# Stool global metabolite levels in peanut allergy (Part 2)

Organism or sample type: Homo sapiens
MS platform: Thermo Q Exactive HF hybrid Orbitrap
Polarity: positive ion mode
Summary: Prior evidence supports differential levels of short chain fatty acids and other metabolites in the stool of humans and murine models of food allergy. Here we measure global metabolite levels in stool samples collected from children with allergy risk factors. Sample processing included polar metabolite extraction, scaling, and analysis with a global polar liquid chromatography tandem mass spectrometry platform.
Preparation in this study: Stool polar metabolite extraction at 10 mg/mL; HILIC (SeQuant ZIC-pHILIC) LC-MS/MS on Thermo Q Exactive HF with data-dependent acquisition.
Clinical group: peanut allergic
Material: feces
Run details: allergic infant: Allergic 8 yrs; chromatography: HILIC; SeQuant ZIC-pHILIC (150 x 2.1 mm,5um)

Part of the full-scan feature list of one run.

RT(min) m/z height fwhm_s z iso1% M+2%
10.32 204.143 2.9e5 11 - - -
10.32 185.104 2.4e5 14 - - -
10.32 267.133 1.7e5 21 - - -
10.32 272.159 1.5e5 19 - - -
10.32 281.148 1.4e5 19 - - -
10.32 374.146 9.2e4 25 - - -
10.35 123.041 4.5e5 25 - - -
10.35 148.061 2.9e5 20 - - -
10.35 214.071 2.6e5 14 - - -
10.35 277.121 2.1e5 13 - - -
10.35 234.096 1.9e5 22 - - -
10.35 272.162 1.6e5 19 - - -
10.35 232.083 1.2e5 15 - - -
10.35 289.141 1.1e5 18 - - -
10.35 302.136 9.7e4 16 - - -
10.37 247.128 3.7e5 9 - - -
10.37 243.146 3.6e5 13 - - -
10.37 208.118 3.3e5 31 - - -
10.37 258.219 3.1e5 27 1 14 -
10.37 238.127 2.2e5 62 - - -
10.37 176.133 1.8e5 7 - - -
10.37 338.142 1.6e5 27 - - -
10.37 132.066 1.6e5 9 - - -
10.39 263.197 5.0e5 17 - - -
10.39 247.129 3.8e5 17 1 11 -
10.39 243.144 3.5e5 14 - - -
10.39 204.098 3.2e5 39 - - -
10.39 290.133 2.8e5 25 1 23 -
10.39 290.136 2.5e5 30 1 25 -
10.39 263.159 2.4e5 15 - - -
10.39 263.161 2.3e5 15 - - -
10.39 234.077 1.7e5 42 - - -
10.39 201.088 1.6e5 25 - - -
10.39 198.098 1.2e5 21 - - -
10.39 216.098 1.1e5 14 - - -
10.39 333.135 1.0e5 15 - - -
10.39 318.131 9.5e4 18 - - -
10.41 171.113 4.0e5 68 - - -
10.41 234.098 2.7e5 24 - - -
10.41 380.180 2.1e5 15 1 24 -
